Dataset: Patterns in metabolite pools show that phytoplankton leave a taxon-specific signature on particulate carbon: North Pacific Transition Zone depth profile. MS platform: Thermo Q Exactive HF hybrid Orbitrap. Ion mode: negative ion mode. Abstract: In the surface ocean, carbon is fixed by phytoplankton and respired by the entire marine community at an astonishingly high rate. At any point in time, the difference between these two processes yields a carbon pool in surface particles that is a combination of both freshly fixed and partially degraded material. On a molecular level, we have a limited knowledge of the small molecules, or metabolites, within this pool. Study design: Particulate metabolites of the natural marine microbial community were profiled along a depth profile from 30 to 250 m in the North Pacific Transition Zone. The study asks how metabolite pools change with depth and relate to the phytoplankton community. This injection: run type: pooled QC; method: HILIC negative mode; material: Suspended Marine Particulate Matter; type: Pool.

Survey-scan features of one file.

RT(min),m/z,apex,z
0.62,213.073,1.5e5,-
0.65,154.087,1.2e5,-
0.67,227.603,2.2e5,-
0.68,103.998,1.2e5,-
0.68,338.910,9.0e4,-
0.70,560.877,1.5e5,-
0.71,81.045,1.1e5,-
0.73,61.005,2.2e5,-
0.73,256.086,1.6e5,-
0.73,95.979,1.1e5,-
0.74,92.024,1.5e5,-
0.74,123.055,1.4e5,-
0.74,250.037,1.4e5,-
0.74,421.170,1.3e5,-
0.74,151.039,1.1e5,-
0.76,72.992,1.4e5,-
0.76,194.868,1.1e5,-
0.82,60.974,2.2e5,-
0.82,104.042,1.1e5,-
0.82,100.039,9.6e4,-
0.83,130.930,1.7e5,-
0.83,215.074,9.9e4,-
0.87,61.003,2.8e5,-
0.87,227.598,2.4e5,-
0.88,199.170,1.3e5,-
0.90,89.023,1.3e5,-
0.91,61.027,3.9e5,-
0.91,205.867,3.7e5,-
0.96,227.593,2.1e5,-
0.96,249.971,1.2e5,-
0.97,60.957,3.0e5,-
0.97,64.000,1.3e5,-
0.97,76.969,1.3e5,-
0.99,123.055,2.1e5,-
0.99,132.056,1.8e5,-
0.99,110.035,1.8e5,-
0.99,81.045,1.5e5,-
0.99,95.979,1.4e5,-
0.99,171.066,1.2e5,-
1.00,102.055,1.0e5,-
1.02,157.015,1.1e5,-
1.03,249.977,3.9e5,-
1.03,421.170,1.3e5,-
1.05,61.010,1.5e5,-
1.05,150.067,8.9e4,-
1.06,100.039,1.1e5,-
1.08,249.971,1.3e5,-
1.09,227.592,2.1e5,-
1.11,151.039,1.4e5,-
1.14,82.029,1.5e5,-
1.14,157.050,1.3e5,-
1.14,72.992,1.2e5,-
1.15,61.004,2.0e5,-
1.15,117.091,1.3e5,-
1.17,60.980,2.2e5,-
1.17,103.998,1.6e5,-
1.17,154.087,1.2e5,-
1.17,167.054,1.1e5,-
1.18,60.974,2.5e5,-
1.18,355.099,1.8e5,-
1.18,196.867,1.6e5,-
1.18,199.170,1.1e5,-
1.20,61.037,1.7e5,-
1.20,256.087,1.5e5,-
1.20,81.045,1.5e5,-
1.20,117.018,1.3e5,-
1.20,104.042,1.1e5,-
1.21,129.055,1.5e5,-
1.26,336.328,1.2e5,-
1.28,79.956,1.4e5,-
1.28,226.054,1.4e5,-
1.28,421.170,1.4e5,-
1.29,130.930,1.9e5,-
1.29,157.015,1.1e5,-
1.29,89.023,1.1e5,-
1.32,227.588,2.2e5,-
1.34,114.019,1.0e5,-
1.35,64.000,1.4e5,-
1.37,91.029,2.8e5,-
1.37,61.009,2.5e5,-
1.38,61.027,3.1e5,-
1.38,123.055,1.3e5,-
1.41,107.933,1.7e5,-
1.43,250.037,1.7e5,-
1.44,89.023,1.5e5,-
1.44,101.023,1.5e5,-
1.47,95.979,1.2e5,-
1.49,117.928,1.2e5,-
1.50,265.149,2.4e5,-
1.52,213.073,1.5e5,-
1.53,81.045,1.4e5,-
1.55,61.018,2.6e5,-
1.55,60.974,1.8e5,-
1.55,154.087,1.4e5,-
1.56,165.040,2.0e5,-
1.56,61.037,2.0e5,-
1.56,123.055,1.6e5,-
1.58,82.029,1.1e5,-
1.59,227.202,2.9e5,-
1.61,293.176,3.3e5,-
1.61,88.003,1.6e5,-
1.63,132.056,2.7e5,-
1.63,331.192,2.0e5,-
1.63,171.066,8.5e4,-
1.66,157.015,1.6e5,-
1.66,207.865,1.4e5,-
1.67,60.957,3.9e5,-
1.69,162.982,2.6e5,-
1.69,125.899,1.7e5,-
1.70,249.970,1.3e5,-
1.70,117.091,1.1e5,-
1.72,203.869,4.2e5,-
1.72,61.027,3.8e5,-
1.72,61.009,1.8e5,-
1.72,100.039,1.1e5,-
1.73,227.583,2.3e5,-
1.73,349.203,2.2e5,-
1.73,560.877,2.1e5,-
1.73,60.974,1.9e5,-
1.73,226.054,1.1e5,-
1.75,165.040,3.3e5,-
1.75,372.245,2.7e5,-
1.75,151.039,1.4e5,-
1.75,158.008,1.0e5,-
1.78,82.029,1.8e5,-
1.79,194.868,1.9e5,-
1.81,214.833,2.1e5,-
1.81,130.930,2.0e5,-
1.81,194.043,1.5e5,-
1.82,212.835,2.0e5,-
1.84,226.054,1.3e5,-
1.84,99.925,9.5e4,-
1.84,214.081,9.2e4,-
1.87,356.250,3.0e5,-
1.87,81.045,1.7e5,-
1.88,117.018,1.1e5,-
1.91,61.009,1.9e5,-
1.91,213.073,1.3e5,-
1.94,151.039,1.3e5,-
1.94,293.177,1.1e5,-
1.96,129.055,1.1e5,-
1.96,91.039,1.0e5,-
1.97,82.029,1.3e5,-
2.01,129.091,4.2e5,-
2.01,61.998,1.9e5,-
2.01,355.099,1.7e5,-
2.02,426.839,3.2e5,-
2.02,242.177,1.8e5,-
2.02,79.956,9.4e4,-
2.05,95.979,9.3e4,-
2.07,239.140,2.3e5,-
2.07,112.985,1.9e5,-
2.07,89.023,1.6e5,-
2.07,112.998,1.1e5,-
2.08,428.838,2.2e5,-
2.08,171.102,1.9e5,-
2.10,61.037,1.5e5,-
2.11,60.974,2.5e5,-
2.11,157.015,1.2e5,-
2.13,154.087,1.7e5,-
2.13,194.868,1.7e5,-
2.13,199.170,1.4e5,-
2.14,381.204,2.0e5,-
2.16,129.055,1.8e5,-
2.16,249.971,1.2e5,-
2.17,229.156,1.0e5,-
2.19,160.911,2.5e5,-
2.19,143.034,1.8e5,-
2.19,104.042,1.1e5,-
2.20,138.019,3.3e5,-
2.22,227.578,2.2e5,-
2.23,163.076,2.2e5,-
2.23,72.992,1.5e5,-
2.23,99.044,1.4e5,-
2.23,151.039,1.2e5,-
2.25,61.027,3.5e5,-
2.25,61.010,2.4e5,-
2.25,93.000,2.3e5,-
2.25,199.097,2.3e5,-
2.25,96.969,1.2e5,-
2.25,181.087,1.0e5,-
2.26,125.899,2.0e5,-
2.28,157.086,2.1e5,-
2.28,157.050,1.8e5,-
2.29,164.035,1.0e5,-
2.31,101.035,3.8e5,-
2.31,123.055,2.5e5,-
2.32,60.974,2.0e5,-
2.32,117.091,1.3e5,-
2.34,61.027,3.8e5,-
2.35,226.109,1.5e5,-
2.35,226.054,1.4e5,-
2.37,250.037,1.2e5,-
2.38,60.975,2.0e5,-
2.38,64.000,2.0e5,-
2.38,209.046,1.4e5,-
2.40,60.957,3.3e5,-
2.41,145.051,2.9e5,-
2.41,120.056,2.3e5,-
2.41,92.024,1.8e5,-
